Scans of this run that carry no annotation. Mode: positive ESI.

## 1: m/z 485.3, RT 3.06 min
| m/z | rel. int. |
|---|---|
| 470.3 | 100 |
| 485.3 | 75 |
| 413.3 | 73 |
| 430.3 | 56 |
| 466.3 | 39 |
| 454.8 | 34 |
| 448.3 | 33 |
| 445.4 | 32 |
| 232.6 | 30 |
| 483.3 | 30 |
| 187.4 | 29 |
| 412.4 | 29 |
| 432.3 | 29 |
| 435.2 | 29 |

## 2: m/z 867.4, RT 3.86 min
| m/z | rel. int. |
|---|---|
| 453.2 | 100 |
| 454.2 | 20 |
| 455.2 | 10 |
| 250.1 | 6 |
| 453.1 | 6 |
| 457.2 | 6 |
| 812.4 | 6 |
| 227.0 | 5 |
| 458.2 | 5 |
| 762.2 | 5 |
| 226.0 | 5 |
| 698.7 | 5 |
| 867.6 | 5 |
| 532.8 | 5 |

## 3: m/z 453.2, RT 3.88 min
| m/z | rel. int. |
|---|---|
| 453.2 | 100 |
| 452.9 | 5 |
| 239.9 | 5 |
| 413.9 | 4 |
| 285.6 | 4 |
| 252.9 | 4 |
| 435.4 | 4 |
| 453.0 | 4 |
| 410.1 | 4 |
| 453.3 | 4 |
| 391.0 | 3 |
| 432.9 | 3 |

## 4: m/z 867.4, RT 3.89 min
| m/z | rel. int. |
|---|---|
| 453.2 | 100 |
| 455.2 | 12 |
| 454.2 | 11 |
| 456.2 | 10 |
| 648.2 | 7 |
| 665.3 | 7 |
| 774.3 | 7 |
| 788.2 | 6 |
| 384.7 | 6 |
| 336.3 | 5 |
| 214.1 | 5 |
| 664.9 | 5 |
| 549.7 | 5 |
| 761.1 | 5 |

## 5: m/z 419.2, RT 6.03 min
| m/z | rel. int. |
|---|---|
| 419.2 | 100 |
| 386.1 | 11 |
| 419.3 | 10 |
| 350.9 | 9 |
| 226.9 | 8 |
| 374.0 | 8 |
| 308.9 | 8 |
| 320.9 | 8 |
| 419.3 | 7 |
| 354.9 | 7 |
| 372.8 | 7 |
| 346.8 | 7 |
| 372.9 | 7 |
| 354.9 | 7 |

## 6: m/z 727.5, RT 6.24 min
| m/z | rel. int. |
|---|---|
| 727.5 | 100 |
| 727.6 | 7 |
| 619.4 | 6 |
| 457.2 | 5 |
| 129.0 | 5 |
| 400.9 | 5 |
| 727.4 | 4 |
| 656.7 | 4 |
| 727.7 | 4 |
| 631.3 | 4 |
| 287.1 | 4 |
| 227.0 | 4 |
| 427.0 | 4 |
| 367.2 | 4 |

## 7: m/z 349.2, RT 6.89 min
| m/z | rel. int. |
|---|---|
| 349.2 | 100 |
| 270.3 | 14 |
| 304.1 | 6 |
| 315.5 | 5 |
| 345.8 | 5 |
| 320.9 | 5 |
| 303.9 | 5 |
| 161.0 | 5 |
| 288.9 | 4 |
| 149.9 | 4 |
| 253.1 | 4 |
| 289.1 | 4 |
| 140.9 | 4 |
| 349.1 | 4 |

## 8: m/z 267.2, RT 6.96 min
| m/z | rel. int. |
|---|---|
| 267.2 | 100 |
| 203.7 | 61 |
| 228.9 | 40 |
| 135.0 | 38 |
| 223.2 | 38 |
| 212.6 | 37 |
| 224.2 | 37 |
| 236.1 | 37 |
| 265.2 | 37 |
| 267.2 | 36 |
| 121.1 | 36 |
| 133.1 | 36 |
| 251.2 | 36 |
| 46.6 | 35 |

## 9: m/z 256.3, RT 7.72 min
| m/z | rel. int. |
|---|---|
| 256.3 | 100 |
| 222.2 | 8 |
| 111.1 | 7 |
| 145.1 | 7 |
| 212.1 | 6 |
| 256.2 | 6 |
| 225.9 | 6 |
| 103.7 | 5 |
| 242.6 | 5 |
| 182.0 | 5 |
| 155.2 | 5 |
| 240.2 | 4 |
| 119.1 | 4 |
| 256.1 | 4 |

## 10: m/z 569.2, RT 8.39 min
| m/z | rel. int. |
|---|---|
| 569.2 | 100 |
| 227.0 | 14 |
| 362.9 | 12 |
| 159.0 | 5 |
| 537.3 | 4 |
| 475.8 | 4 |
| 275.2 | 4 |
| 192.2 | 4 |
| 352.9 | 3 |
| 288.9 | 3 |
| 384.8 | 3 |
| 453.2 | 3 |
| 507.7 | 3 |
| 294.9 | 3 |

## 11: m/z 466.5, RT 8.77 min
| m/z | rel. int. |
|---|---|
| 466.5 | 100 |
| 453.4 | 9 |
| 243.3 | 7 |
| 464.6 | 7 |
| 227.0 | 7 |
| 56.7 | 6 |
| 319.0 | 6 |
| 325.2 | 6 |
| 449.4 | 6 |
| 397.8 | 6 |
| 270.3 | 6 |
| 359.1 | 6 |
| 392.2 | 6 |
| 242.3 | 6 |

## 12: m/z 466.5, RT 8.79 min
| m/z | rel. int. |
|---|---|
| 466.5 | 100 |
| 242.3 | 12 |
| 466.8 | 10 |
| 248.1 | 7 |
| 466.9 | 7 |
| 403.1 | 6 |
| 297.1 | 6 |
| 262.9 | 6 |
| 438.2 | 5 |
| 442.2 | 5 |
| 466.3 | 5 |
| 441.2 | 5 |
| 425.2 | 5 |
| 384.8 | 5 |

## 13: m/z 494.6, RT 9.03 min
| m/z | rel. int. |
|---|---|
| 494.6 | 100 |
| 381.3 | 31 |
| 227.0 | 24 |
| 288.9 | 18 |
| 362.9 | 16 |
| 491.3 | 13 |
| 373.2 | 11 |
| 295.0 | 11 |
| 159.0 | 11 |
| 220.9 | 11 |
| 324.2 | 9 |
| 459.8 | 9 |
| 463.9 | 9 |
| 257.3 | 9 |

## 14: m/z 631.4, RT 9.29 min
| m/z | rel. int. |
|---|---|
| 362.9 | 100 |
| 631.4 | 80 |
| 430.9 | 77 |
| 227.0 | 74 |
| 288.9 | 36 |
| 498.9 | 22 |
| 424.9 | 18 |
| 294.9 | 16 |
| 628.5 | 12 |
| 363.9 | 10 |
| 492.9 | 9 |
| 566.9 | 9 |
| 159.0 | 8 |
| 220.9 | 8 |

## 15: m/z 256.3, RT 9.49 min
| m/z | rel. int. |
|---|---|
| 256.3 | 100 |
| 144.7 | 7 |
| 256.3 | 7 |
| 114.1 | 7 |
| 117.1 | 7 |
| 195.0 | 7 |
| 65.7 | 6 |
| 237.3 | 6 |
| 129.3 | 6 |
| 254.2 | 5 |
| 153.0 | 5 |
| 227.1 | 5 |
| 254.1 | 5 |

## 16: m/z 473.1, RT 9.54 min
| m/z | rel. int. |
|---|---|
| 471.1 | 100 |
| 473.1 | 85 |
| 471.3 | 18 |
| 173.1 | 14 |
| 201.0 | 14 |
| 172.1 | 12 |
| 116.0 | 9 |
| 473.3 | 9 |
| 471.4 | 9 |
| 408.2 | 9 |
| 128.1 | 8 |
| 244.0 | 8 |
| 470.1 | 8 |
| 471.3 | 8 |

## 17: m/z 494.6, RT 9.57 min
| m/z | rel. int. |
|---|---|
| 494.6 | 100 |
| 227.0 | 26 |
| 381.3 | 12 |
| 288.9 | 9 |
| 382.3 | 8 |
| 492.5 | 7 |
| 407.9 | 6 |
| 484.8 | 5 |
| 494.3 | 5 |
| 347.0 | 5 |
| 362.9 | 5 |
| 424.9 | 5 |
| 239.2 | 4 |
| 360.7 | 4 |

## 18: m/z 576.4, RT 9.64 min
| m/z | rel. int. |
|---|---|
| 576.4 | 100 |
| 574.4 | 13 |
| 442.9 | 13 |
| 573.4 | 10 |
| 569.7 | 8 |
| 227.0 | 8 |
| 239.2 | 7 |
| 565.4 | 7 |
| 573.9 | 7 |
| 576.6 | 6 |
| 440.7 | 6 |
| 177.1 | 6 |
| 576.5 | 6 |
| 569.3 | 6 |

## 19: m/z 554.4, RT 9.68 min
| m/z | rel. int. |
|---|---|
| 554.4 | 100 |
| 554.4 | 16 |
| 227.0 | 14 |
| 239.2 | 13 |
| 518.3 | 11 |
| 551.4 | 11 |
| 544.4 | 10 |
| 499.4 | 10 |
| 264.9 | 10 |
| 366.9 | 10 |
| 552.5 | 9 |
| 554.8 | 9 |
| 263.6 | 9 |
| 276.2 | 9 |

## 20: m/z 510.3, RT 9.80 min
| m/z | rel. int. |
|---|---|
| 510.3 | 100 |
| 508.6 | 58 |
| 510.5 | 13 |
| 510.6 | 11 |
| 135.1 | 8 |
| 297.0 | 8 |
| 461.3 | 8 |
| 399.2 | 8 |
| 474.8 | 8 |
| 500.4 | 8 |
| 374.9 | 8 |
| 238.9 | 8 |
| 463.8 | 7 |
| 159.0 | 7 |

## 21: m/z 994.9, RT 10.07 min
| m/z | rel. int. |
|---|---|
| 522.6 | 100 |
| 523.6 | 68 |
| 227.0 | 24 |
| 855.8 | 12 |
| 524.6 | 10 |
| 861.3 | 10 |
| 873.7 | 10 |
| 228.0 | 10 |
| 607.0 | 9 |
| 888.7 | 9 |
| 923.3 | 9 |
| 806.7 | 9 |
| 474.3 | 9 |
| 545.2 | 9 |

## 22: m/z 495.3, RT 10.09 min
| m/z | rel. int. |
|---|---|
| 495.3 | 100 |
| 495.6 | 15 |
| 226.9 | 14 |
| 159.0 | 9 |
| 381.3 | 4 |
| 294.9 | 3 |
| 362.9 | 3 |
| 493.6 | 3 |
| 459.3 | 3 |
| 381.8 | 3 |
| 442.8 | 2 |
| 313.3 | 2 |
| 466.2 | 2 |
| 270.3 | 2 |

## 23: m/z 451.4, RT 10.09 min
| m/z | rel. int. |
|---|---|
| 451.4 | 100 |
| 413.3 | 15 |
| 381.3 | 13 |
| 365.2 | 8 |
| 430.8 | 7 |
| 234.0 | 7 |
| 370.8 | 7 |
| 414.3 | 7 |
| 378.5 | 7 |
| 293.4 | 6 |
| 227.0 | 6 |
| 334.5 | 6 |
| 311.4 | 6 |

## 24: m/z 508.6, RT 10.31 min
| m/z | rel. int. |
|---|---|
| 508.6 | 100 |
| 306.9 | 16 |
| 492.5 | 12 |
| 226.9 | 11 |
| 195.1 | 10 |
| 393.3 | 8 |
| 505.3 | 8 |
| 201.0 | 8 |
| 232.1 | 8 |
| 308.1 | 8 |
| 235.1 | 8 |
| 260.9 | 8 |
| 184.9 | 8 |
| 439.2 | 8 |

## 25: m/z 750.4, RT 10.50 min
| m/z | rel. int. |
|---|---|
| 709.4 | 100 |
| 711.4 | 67 |
| 710.4 | 51 |
| 712.4 | 31 |
| 227.0 | 16 |
| 713.4 | 9 |
| 430.9 | 6 |
| 750.4 | 5 |
| 695.3 | 5 |
| 362.9 | 5 |
| 696.3 | 5 |
| 243.9 | 4 |
| 746.8 | 4 |
| 654.3 | 4 |

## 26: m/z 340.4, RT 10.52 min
| m/z | rel. int. |
|---|---|
| 340.4 | 100 |
| 338.3 | 16 |
| 340.4 | 9 |
| 338.2 | 5 |
| 171.8 | 5 |
| 191.5 | 5 |
| 135.0 | 4 |
| 299.2 | 4 |
| 268.3 | 4 |
| 293.2 | 4 |
| 312.7 | 4 |
| 321.3 | 4 |

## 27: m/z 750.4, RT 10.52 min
| m/z | rel. int. |
|---|---|
| 709.4 | 100 |
| 711.4 | 80 |
| 710.4 | 66 |
| 712.4 | 20 |
| 693.3 | 9 |
| 226.9 | 8 |
| 694.4 | 8 |
| 159.0 | 6 |
| 695.3 | 6 |
| 694.0 | 5 |
| 712.0 | 4 |
| 147.1 | 4 |
| 523.6 | 4 |
| 453.9 | 4 |

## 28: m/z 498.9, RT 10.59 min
| m/z | rel. int. |
|---|---|
| 227.0 | 100 |
| 362.9 | 26 |
| 495.6 | 20 |
| 294.9 | 14 |
| 496.6 | 11 |
| 252.9 | 11 |
| 496.8 | 10 |
| 229.0 | 8 |
| 159.0 | 8 |
| 354.1 | 8 |
| 226.9 | 7 |
| 498.9 | 7 |
| 320.9 | 7 |
| 496.3 | 7 |

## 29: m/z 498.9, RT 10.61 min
| m/z | rel. int. |
|---|---|
| 227.0 | 100 |
| 362.9 | 26 |
| 159.0 | 23 |
| 430.9 | 13 |
| 228.0 | 12 |
| 294.9 | 10 |
| 495.6 | 8 |
| 184.9 | 7 |
| 496.6 | 7 |
| 467.8 | 7 |
| 437.2 | 7 |
| 496.3 | 6 |
| 486.2 | 6 |
| 320.9 | 6 |

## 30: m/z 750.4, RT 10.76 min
| m/z | rel. int. |
|---|---|
| 709.4 | 100 |
| 711.4 | 45 |
| 710.4 | 44 |
| 712.4 | 17 |
| 693.3 | 4 |
| 713.4 | 3 |
| 750.4 | 2 |
| 694.3 | 2 |
| 695.3 | 1 |
| 227.0 | 1 |

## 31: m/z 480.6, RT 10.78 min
| m/z | rel. int. |
|---|---|
| 480.5 | 100 |
| 441.3 | 24 |
| 442.3 | 11 |
| 150.9 | 7 |
| 159.0 | 7 |
| 478.8 | 7 |
| 447.1 | 6 |
| 478.3 | 6 |
| 201.0 | 6 |
| 285.5 | 6 |
| 227.0 | 6 |
| 439.2 | 6 |
| 364.8 | 6 |
| 478.5 | 6 |

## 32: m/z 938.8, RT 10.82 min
| m/z | rel. int. |
|---|---|
| 522.6 | 100 |
| 227.0 | 44 |
| 523.6 | 25 |
| 634.9 | 18 |
| 296.6 | 16 |
| 566.9 | 12 |
| 498.9 | 12 |
| 744.8 | 12 |
| 320.9 | 11 |
| 488.9 | 10 |
| 522.8 | 10 |
| 500.9 | 10 |
| 542.5 | 10 |
| 702.7 | 10 |

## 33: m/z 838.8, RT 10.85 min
| m/z | rel. int. |
|---|---|
| 227.0 | 100 |
| 702.9 | 80 |
| 566.9 | 77 |
| 362.9 | 46 |
| 159.0 | 43 |
| 634.9 | 28 |
| 770.9 | 19 |
| 430.9 | 18 |
| 498.9 | 17 |
| 294.9 | 16 |
| 703.9 | 12 |
| 816.8 | 12 |
| 838.9 | 10 |
| 274.9 | 10 |

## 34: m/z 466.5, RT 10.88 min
| m/z | rel. int. |
|---|---|
| 466.5 | 100 |
| 214.2 | 11 |
| 397.3 | 10 |
| 227.0 | 9 |
| 159.0 | 9 |
| 466.8 | 7 |
| 353.9 | 7 |
| 464.5 | 7 |
| 294.9 | 6 |
| 253.0 | 6 |
| 425.3 | 6 |
| 465.0 | 6 |
| 235.1 | 6 |
| 249.1 | 6 |

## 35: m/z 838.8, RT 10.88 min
| m/z | rel. int. |
|---|---|
| 227.0 | 100 |
| 634.9 | 36 |
| 159.0 | 31 |
| 566.9 | 28 |
| 498.9 | 16 |
| 702.9 | 14 |
| 836.6 | 13 |
| 430.9 | 13 |
| 704.6 | 12 |
| 91.0 | 11 |
| 362.9 | 11 |
| 705.9 | 11 |
| 770.8 | 10 |
| 798.3 | 10 |

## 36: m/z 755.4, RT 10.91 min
| m/z | rel. int. |
|---|---|
| 711.4 | 100 |
| 712.4 | 57 |
| 710.4 | 30 |
| 713.4 | 15 |
| 752.4 | 6 |
| 753.4 | 6 |
| 714.4 | 5 |
| 751.4 | 2 |
| 695.3 | 2 |
| 709.4 | 2 |
| 226.9 | 2 |
| 696.4 | 2 |
| 711.9 | 1 |

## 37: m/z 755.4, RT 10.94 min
| m/z | rel. int. |
|---|---|
| 711.4 | 100 |
| 712.4 | 70 |
| 710.4 | 50 |
| 713.4 | 19 |
| 695.4 | 7 |
| 709.4 | 3 |
| 696.4 | 3 |
| 714.4 | 3 |
| 694.4 | 3 |
| 752.4 | 3 |
| 655.3 | 2 |
| 227.0 | 2 |
| 712.5 | 2 |
| 697.4 | 2 |

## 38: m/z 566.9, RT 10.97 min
| m/z | rel. int. |
|---|---|
| 227.0 | 100 |
| 362.9 | 97 |
| 430.9 | 62 |
| 159.0 | 36 |
| 294.9 | 28 |
| 212.4 | 13 |
| 564.6 | 11 |
| 431.0 | 11 |
| 566.6 | 10 |
| 363.9 | 9 |
| 396.3 | 8 |
| 498.9 | 8 |
| 564.9 | 8 |
| 160.0 | 8 |

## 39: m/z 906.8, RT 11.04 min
| m/z | rel. int. |
|---|---|
| 227.0 | 100 |
| 770.8 | 30 |
| 362.9 | 29 |
| 634.9 | 24 |
| 430.9 | 24 |
| 159.0 | 19 |
| 702.9 | 19 |
| 498.9 | 12 |
| 294.9 | 11 |
| 635.9 | 11 |
| 903.6 | 10 |
| 838.8 | 10 |
| 704.9 | 10 |
| 566.9 | 9 |

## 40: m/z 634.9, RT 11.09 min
| m/z | rel. int. |
|---|---|
| 227.0 | 100 |
| 430.9 | 91 |
| 362.9 | 91 |
| 159.0 | 30 |
| 498.9 | 17 |
| 566.9 | 17 |
| 228.0 | 13 |
| 632.6 | 12 |
| 294.9 | 12 |
| 570.4 | 10 |
| 633.1 | 10 |
| 600.4 | 9 |
| 598.4 | 9 |
| 91.0 | 9 |

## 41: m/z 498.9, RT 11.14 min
| m/z | rel. int. |
|---|---|
| 227.0 | 100 |
| 362.9 | 28 |
| 159.0 | 20 |
| 495.6 | 15 |
| 496.6 | 7 |
| 496.3 | 5 |
| 294.9 | 5 |
| 320.9 | 5 |
| 430.9 | 4 |
| 184.9 | 4 |
| 228.0 | 4 |
| 230.9 | 4 |
| 497.4 | 3 |
| 254.3 | 3 |

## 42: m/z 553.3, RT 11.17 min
| m/z | rel. int. |
|---|---|
| 497.3 | 100 |
| 498.3 | 45 |
| 441.2 | 11 |
| 499.3 | 7 |
| 553.3 | 5 |
| 362.9 | 5 |
| 385.3 | 5 |
| 222.8 | 5 |
| 270.3 | 5 |
| 550.6 | 5 |
| 495.3 | 5 |
| 516.3 | 4 |
| 551.4 | 4 |
| 218.1 | 4 |

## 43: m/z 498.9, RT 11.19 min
| m/z | rel. int. |
|---|---|
| 227.0 | 100 |
| 159.0 | 24 |
| 362.9 | 21 |
| 495.6 | 12 |
| 228.0 | 9 |
| 496.3 | 8 |
| 148.9 | 8 |
| 497.3 | 7 |
| 91.0 | 6 |
| 99.7 | 6 |
| 497.4 | 6 |
| 184.9 | 6 |
| 160.0 | 6 |
| 269.3 | 5 |

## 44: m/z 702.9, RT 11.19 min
| m/z | rel. int. |
|---|---|
| 227.0 | 100 |
| 430.9 | 91 |
| 362.9 | 44 |
| 566.9 | 28 |
| 159.0 | 25 |
| 431.0 | 15 |
| 345.2 | 14 |
| 498.9 | 14 |
| 294.9 | 13 |
| 431.9 | 13 |
| 160.0 | 12 |
| 289.1 | 12 |
| 361.1 | 12 |
| 632.6 | 11 |

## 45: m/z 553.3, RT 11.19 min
| m/z | rel. int. |
|---|---|
| 497.3 | 100 |
| 498.3 | 22 |
| 441.2 | 20 |
| 550.6 | 13 |
| 362.9 | 12 |
| 553.4 | 12 |
| 551.6 | 11 |
| 298.3 | 10 |
| 442.2 | 9 |
| 253.3 | 8 |
| 500.3 | 8 |
| 550.6 | 7 |
| 282.3 | 7 |
| 499.3 | 7 |

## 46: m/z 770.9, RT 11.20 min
| m/z | rel. int. |
|---|---|
| 227.0 | 100 |
| 430.9 | 43 |
| 473.1 | 36 |
| 566.9 | 35 |
| 634.9 | 33 |
| 498.9 | 30 |
| 417.0 | 25 |
| 159.0 | 22 |
| 362.9 | 19 |
| 147.1 | 15 |
| 63.0 | 13 |
| 474.1 | 11 |
| 682.2 | 11 |
| 770.9 | 11 |

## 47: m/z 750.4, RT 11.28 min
| m/z | rel. int. |
|---|---|
| 709.4 | 100 |
| 711.4 | 50 |
| 710.4 | 42 |
| 712.4 | 16 |
| 713.4 | 3 |
| 750.4 | 3 |
| 693.3 | 3 |
| 694.4 | 2 |
| 227.0 | 1 |
| 695.4 | 1 |
| 654.3 | 1 |

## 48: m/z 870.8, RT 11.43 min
| m/z | rel. int. |
|---|---|
| 227.0 | 100 |
| 362.9 | 31 |
| 430.9 | 27 |
| 498.9 | 17 |
| 431.9 | 14 |
| 228.0 | 12 |
| 566.9 | 12 |
| 525.8 | 11 |
| 702.9 | 11 |
| 203.0 | 10 |
| 634.9 | 10 |
| 282.3 | 10 |
| 349.3 | 10 |
| 201.0 | 10 |

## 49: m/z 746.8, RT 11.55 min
| m/z | rel. int. |
|---|---|
| 709.4 | 100 |
| 710.4 | 36 |
| 711.4 | 13 |
| 693.3 | 7 |
| 746.9 | 5 |
| 159.0 | 4 |
| 200.9 | 3 |
| 227.0 | 3 |
| 622.8 | 2 |
| 713.4 | 2 |
| 694.4 | 2 |
| 744.5 | 2 |
| 362.9 | 2 |
| 442.9 | 2 |

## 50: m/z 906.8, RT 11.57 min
| m/z | rel. int. |
|---|---|
| 227.0 | 100 |
| 770.8 | 34 |
| 634.9 | 31 |
| 702.9 | 28 |
| 498.9 | 25 |
| 566.9 | 22 |
| 362.9 | 22 |
| 903.6 | 19 |
| 159.0 | 18 |
| 294.9 | 17 |
| 838.8 | 15 |
| 430.9 | 13 |
| 904.6 | 12 |
| 567.9 | 11 |

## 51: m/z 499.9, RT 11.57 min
| m/z | rel. int. |
|---|---|
| 227.0 | 100 |
| 159.0 | 16 |
| 362.9 | 13 |
| 430.9 | 8 |
| 496.6 | 6 |
| 496.8 | 6 |
| 184.9 | 6 |
| 104.0 | 5 |
| 366.4 | 5 |
| 228.0 | 4 |
| 242.3 | 4 |
| 331.0 | 4 |
| 470.2 | 4 |
| 282.4 | 4 |

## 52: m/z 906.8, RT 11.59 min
| m/z | rel. int. |
|---|---|
| 227.0 | 100 |
| 634.9 | 28 |
| 770.8 | 18 |
| 430.9 | 17 |
| 702.9 | 15 |
| 566.9 | 12 |
| 362.9 | 11 |
| 903.6 | 9 |
| 229.0 | 7 |
| 904.6 | 7 |
| 379.9 | 6 |
| 906.8 | 6 |
| 294.9 | 6 |
| 839.3 | 6 |

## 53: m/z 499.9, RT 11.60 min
| m/z | rel. int. |
|---|---|
| 227.0 | 100 |
| 159.0 | 36 |
| 362.9 | 23 |
| 320.9 | 12 |
| 294.9 | 11 |
| 184.9 | 11 |
| 497.6 | 8 |
| 430.9 | 8 |
| 388.8 | 7 |
| 455.2 | 6 |
| 248.9 | 6 |
| 216.9 | 6 |
| 496.6 | 6 |
| 91.0 | 6 |

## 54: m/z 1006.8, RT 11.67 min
| m/z | rel. int. |
|---|---|
| 227.0 | 100 |
| 362.9 | 49 |
| 566.9 | 25 |
| 388.8 | 24 |
| 430.9 | 24 |
| 872.2 | 15 |
| 159.0 | 14 |
| 770.9 | 12 |
| 963.7 | 12 |
| 498.9 | 11 |
| 300.9 | 11 |
| 702.9 | 11 |
| 352.9 | 11 |
| 838.8 | 11 |

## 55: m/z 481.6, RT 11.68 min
| m/z | rel. int. |
|---|---|
| 481.5 | 100 |
| 256.3 | 29 |
| 441.3 | 28 |
| 442.3 | 24 |
| 464.5 | 22 |
| 257.3 | 19 |
| 417.3 | 19 |
| 450.9 | 18 |
| 481.3 | 18 |
| 284.3 | 17 |
| 348.9 | 17 |
| 226.9 | 17 |
| 301.2 | 17 |
| 442.3 | 17 |

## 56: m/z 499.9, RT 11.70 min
| m/z | rel. int. |
|---|---|
| 227.0 | 100 |
| 362.9 | 20 |
| 159.0 | 13 |
| 228.0 | 13 |
| 431.9 | 11 |
| 496.6 | 11 |
| 364.9 | 10 |
| 430.9 | 10 |
| 184.9 | 10 |
| 90.2 | 7 |
| 477.4 | 6 |
| 433.3 | 6 |
| 388.9 | 5 |
| 429.3 | 5 |

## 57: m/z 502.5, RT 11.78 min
| m/z | rel. int. |
|---|---|
| 502.5 | 100 |
| 227.0 | 42 |
| 500.5 | 18 |
| 159.0 | 15 |
| 502.4 | 14 |
| 320.9 | 11 |
| 384.7 | 11 |
| 128.1 | 10 |
| 362.9 | 9 |
| 230.9 | 9 |
| 184.9 | 8 |
| 229.0 | 8 |
| 364.9 | 8 |
| 299.0 | 8 |

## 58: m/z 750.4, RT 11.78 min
| m/z | rel. int. |
|---|---|
| 709.4 | 100 |
| 711.4 | 62 |
| 710.4 | 58 |
| 712.4 | 31 |
| 227.0 | 10 |
| 746.9 | 9 |
| 747.9 | 8 |
| 750.5 | 7 |
| 228.0 | 7 |
| 713.4 | 6 |
| 319.2 | 5 |
| 750.4 | 5 |
| 362.9 | 5 |
| 697.4 | 5 |

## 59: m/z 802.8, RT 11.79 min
| m/z | rel. int. |
|---|---|
| 227.0 | 100 |
| 498.9 | 22 |
| 430.9 | 22 |
| 362.9 | 20 |
| 634.9 | 17 |
| 159.0 | 16 |
| 499.9 | 14 |
| 567.9 | 12 |
| 641.2 | 11 |
| 507.0 | 11 |
| 252.9 | 10 |
| 184.9 | 10 |
| 353.1 | 10 |
| 484.9 | 10 |

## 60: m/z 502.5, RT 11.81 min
| m/z | rel. int. |
|---|---|
| 502.5 | 100 |
| 500.5 | 24 |
| 226.9 | 20 |
| 320.9 | 15 |
| 502.3 | 12 |
| 299.0 | 9 |
| 301.2 | 9 |
| 229.0 | 9 |
| 388.9 | 9 |
| 161.0 | 9 |
| 162.0 | 8 |
| 252.9 | 8 |
| 343.2 | 8 |
| 147.1 | 8 |

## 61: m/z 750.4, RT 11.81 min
| m/z | rel. int. |
|---|---|
| 709.4 | 100 |
| 711.4 | 61 |
| 710.4 | 36 |
| 712.4 | 17 |
| 227.0 | 12 |
| 362.9 | 6 |
| 713.4 | 6 |
| 159.0 | 6 |
| 746.8 | 5 |
| 747.8 | 5 |
| 653.3 | 5 |
| 696.3 | 4 |
| 694.3 | 4 |
| 711.6 | 4 |

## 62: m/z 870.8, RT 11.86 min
| m/z | rel. int. |
|---|---|
| 227.0 | 100 |
| 498.9 | 21 |
| 566.9 | 18 |
| 430.9 | 16 |
| 362.9 | 13 |
| 736.9 | 11 |
| 867.6 | 11 |
| 634.9 | 10 |
| 635.9 | 9 |
| 199.1 | 9 |
| 868.6 | 8 |
| 336.1 | 8 |
| 870.7 | 8 |
| 593.3 | 8 |

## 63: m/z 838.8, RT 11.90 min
| m/z | rel. int. |
|---|---|
| 226.9 | 100 |
| 702.9 | 38 |
| 362.9 | 34 |
| 566.9 | 30 |
| 430.9 | 29 |
| 159.0 | 18 |
| 634.9 | 15 |
| 567.9 | 15 |
| 228.0 | 10 |
| 337.3 | 10 |
| 703.9 | 9 |
| 226.5 | 8 |
| 364.9 | 8 |
| 216.9 | 8 |

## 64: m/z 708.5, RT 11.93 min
| m/z | rel. int. |
|---|---|
| 495.3 | 100 |
| 708.5 | 73 |
| 663.4 | 70 |
| 664.5 | 48 |
| 551.3 | 32 |
| 496.3 | 25 |
| 552.3 | 22 |
| 607.4 | 14 |
| 439.2 | 13 |
| 383.1 | 10 |
| 608.4 | 9 |
| 666.5 | 9 |
| 440.2 | 8 |
| 432.8 | 7 |

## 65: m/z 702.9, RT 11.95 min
| m/z | rel. int. |
|---|---|
| 226.9 | 100 |
| 430.9 | 74 |
| 362.9 | 39 |
| 495.3 | 22 |
| 159.0 | 21 |
| 498.9 | 20 |
| 566.9 | 18 |
| 551.3 | 16 |
| 663.4 | 13 |
| 439.2 | 12 |
| 567.9 | 10 |
| 607.4 | 10 |
| 294.9 | 9 |
| 363.9 | 9 |

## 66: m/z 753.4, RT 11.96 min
| m/z | rel. int. |
|---|---|
| 685.4 | 100 |
| 686.4 | 63 |
| 711.4 | 62 |
| 709.4 | 59 |
| 710.4 | 36 |
| 712.4 | 26 |
| 227.0 | 22 |
| 687.4 | 20 |
| 693.3 | 17 |
| 753.4 | 14 |
| 362.9 | 11 |
| 531.8 | 10 |
| 750.4 | 10 |
| 750.5 | 10 |

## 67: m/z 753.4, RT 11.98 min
| m/z | rel. int. |
|---|---|
| 685.4 | 100 |
| 686.4 | 63 |
| 711.4 | 38 |
| 710.4 | 34 |
| 709.4 | 28 |
| 687.4 | 25 |
| 712.4 | 22 |
| 226.9 | 16 |
| 753.4 | 12 |
| 497.3 | 7 |
| 688.4 | 7 |
| 632.9 | 7 |
| 713.4 | 7 |
| 129.0 | 6 |

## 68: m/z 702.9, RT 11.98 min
| m/z | rel. int. |
|---|---|
| 430.9 | 100 |
| 227.0 | 83 |
| 159.0 | 41 |
| 362.9 | 38 |
| 498.9 | 32 |
| 495.3 | 21 |
| 663.5 | 19 |
| 431.9 | 19 |
| 432.9 | 14 |
| 294.9 | 14 |
| 607.4 | 14 |
| 567.9 | 13 |
| 499.9 | 13 |
| 685.4 | 13 |

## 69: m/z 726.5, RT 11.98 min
| m/z | rel. int. |
|---|---|
| 685.4 | 100 |
| 686.4 | 49 |
| 687.4 | 11 |
| 688.4 | 2 |

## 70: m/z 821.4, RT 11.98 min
| m/z | rel. int. |
|---|---|
| 685.4 | 100 |
| 686.4 | 42 |
| 226.9 | 29 |
| 161.1 | 15 |
| 702.8 | 15 |
| 160.1 | 11 |
| 159.0 | 10 |
| 156.1 | 10 |
| 688.4 | 10 |
| 157.1 | 9 |
| 164.1 | 9 |
| 687.4 | 9 |
| 216.9 | 9 |
| 362.9 | 8 |

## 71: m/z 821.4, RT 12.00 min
| m/z | rel. int. |
|---|---|
| 685.4 | 100 |
| 686.4 | 45 |
| 227.0 | 26 |
| 161.1 | 23 |
| 163.1 | 17 |
| 687.4 | 14 |
| 157.0 | 13 |
| 821.6 | 10 |
| 157.1 | 10 |
| 271.0 | 10 |
| 160.1 | 9 |
| 588.9 | 8 |
| 537.6 | 8 |
| 689.5 | 8 |

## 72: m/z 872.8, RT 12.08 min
| m/z | rel. int. |
|---|---|
| 226.9 | 100 |
| 362.9 | 52 |
| 430.9 | 41 |
| 702.9 | 27 |
| 566.9 | 26 |
| 159.0 | 16 |
| 287.1 | 15 |
| 498.9 | 15 |
| 872.8 | 15 |
| 871.2 | 15 |
| 228.0 | 14 |
| 294.9 | 14 |
| 634.9 | 14 |
| 213.1 | 12 |

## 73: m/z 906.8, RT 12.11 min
| m/z | rel. int. |
|---|---|
| 227.0 | 100 |
| 634.9 | 35 |
| 159.0 | 34 |
| 362.9 | 29 |
| 770.8 | 24 |
| 903.6 | 22 |
| 904.6 | 21 |
| 702.9 | 21 |
| 430.9 | 17 |
| 566.9 | 17 |
| 498.9 | 16 |
| 685.4 | 14 |
| 838.8 | 13 |
| 575.3 | 13 |

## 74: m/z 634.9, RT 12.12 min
| m/z | rel. int. |
|---|---|
| 227.0 | 100 |
| 430.9 | 54 |
| 362.9 | 46 |
| 159.0 | 28 |
| 431.9 | 10 |
| 294.9 | 8 |
| 344.3 | 7 |
| 498.9 | 7 |
| 432.9 | 7 |
| 117.8 | 7 |
| 302.1 | 6 |
| 122.1 | 6 |
| 363.9 | 6 |
| 566.9 | 6 |

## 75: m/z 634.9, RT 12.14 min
| m/z | rel. int. |
|---|---|
| 362.9 | 100 |
| 430.9 | 83 |
| 227.0 | 76 |
| 159.0 | 34 |
| 498.9 | 22 |
| 294.9 | 14 |
| 431.9 | 10 |
| 363.9 | 10 |
| 228.0 | 8 |
| 566.9 | 7 |
| 632.5 | 6 |
| 634.9 | 6 |
| 499.9 | 6 |
| 229.0 | 5 |

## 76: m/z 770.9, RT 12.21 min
| m/z | rel. int. |
|---|---|
| 227.0 | 100 |
| 498.9 | 54 |
| 430.9 | 47 |
| 362.9 | 39 |
| 159.0 | 34 |
| 566.9 | 21 |
| 634.9 | 17 |
| 702.9 | 12 |
| 108.1 | 12 |
| 499.9 | 11 |
| 634.4 | 11 |
| 770.8 | 10 |
| 243.9 | 8 |
| 352.8 | 8 |

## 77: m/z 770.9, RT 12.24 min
| m/z | rel. int. |
|---|---|
| 227.0 | 100 |
| 498.9 | 30 |
| 159.0 | 24 |
| 362.9 | 21 |
| 566.9 | 20 |
| 430.9 | 18 |
| 702.9 | 14 |
| 431.9 | 8 |
| 228.0 | 7 |
| 634.9 | 6 |
| 770.9 | 6 |
| 293.0 | 5 |
| 770.6 | 5 |
| 364.9 | 5 |

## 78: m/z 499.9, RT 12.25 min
| m/z | rel. int. |
|---|---|
| 227.0 | 100 |
| 362.9 | 46 |
| 159.0 | 26 |
| 496.6 | 13 |
| 294.9 | 12 |
| 228.0 | 11 |
| 229.0 | 8 |
| 497.6 | 8 |
| 430.9 | 8 |
| 320.9 | 7 |
| 363.9 | 6 |
| 245.0 | 6 |
| 173.8 | 6 |
| 296.0 | 6 |

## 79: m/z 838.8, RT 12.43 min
| m/z | rel. int. |
|---|---|
| 227.0 | 100 |
| 566.9 | 55 |
| 702.9 | 51 |
| 430.9 | 32 |
| 634.9 | 29 |
| 362.9 | 23 |
| 498.9 | 16 |
| 159.0 | 14 |
| 431.9 | 11 |
| 294.9 | 10 |
| 770.8 | 9 |
| 838.8 | 9 |
| 703.9 | 8 |
| 567.9 | 7 |

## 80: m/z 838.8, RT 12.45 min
| m/z | rel. int. |
|---|---|
| 227.0 | 100 |
| 566.9 | 27 |
| 702.9 | 25 |
| 159.0 | 21 |
| 430.9 | 19 |
| 362.9 | 15 |
| 498.9 | 12 |
| 634.9 | 10 |
| 838.8 | 9 |
| 294.9 | 9 |
| 431.9 | 7 |
| 703.9 | 6 |
| 794.0 | 6 |
| 567.9 | 6 |

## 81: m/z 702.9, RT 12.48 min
| m/z | rel. int. |
|---|---|
| 227.0 | 100 |
| 430.9 | 97 |
| 159.0 | 44 |
| 362.9 | 30 |
| 566.9 | 20 |
| 634.9 | 15 |
| 498.9 | 14 |
| 294.9 | 10 |
| 699.5 | 10 |
| 431.9 | 9 |
| 699.0 | 7 |
| 229.0 | 7 |
| 559.1 | 7 |
| 363.9 | 6 |

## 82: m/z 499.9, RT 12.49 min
| m/z | rel. int. |
|---|---|
| 227.0 | 100 |
| 159.0 | 21 |
| 362.9 | 14 |
| 228.0 | 8 |
| 496.6 | 6 |
| 430.9 | 5 |
| 231.0 | 5 |
| 364.0 | 5 |
| 55.6 | 4 |
| 434.9 | 4 |
| 318.9 | 4 |
| 364.2 | 4 |
| 163.0 | 4 |
| 294.9 | 4 |

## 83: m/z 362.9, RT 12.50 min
| m/z | rel. int. |
|---|---|
| 226.9 | 100 |
| 159.0 | 74 |
| 229.1 | 8 |
| 328.2 | 8 |
| 363.2 | 8 |
| 91.0 | 7 |
| 188.0 | 6 |
| 363.2 | 6 |
| 187.8 | 6 |
| 361.2 | 6 |
| 362.7 | 5 |

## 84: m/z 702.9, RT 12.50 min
| m/z | rel. int. |
|---|---|
| 227.0 | 100 |
| 430.9 | 88 |
| 362.9 | 43 |
| 159.0 | 26 |
| 566.9 | 22 |
| 498.9 | 17 |
| 294.9 | 14 |
| 228.0 | 11 |
| 634.9 | 8 |
| 432.9 | 7 |
| 94.3 | 7 |
| 167.9 | 6 |
| 243.9 | 6 |
| 382.0 | 6 |

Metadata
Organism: Cyanobacteria
Acquired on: maXis
Preparation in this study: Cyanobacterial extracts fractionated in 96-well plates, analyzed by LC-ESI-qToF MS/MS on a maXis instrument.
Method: LC-ESI-qToF MS/MS, maXis
Project: Cyanobacteria
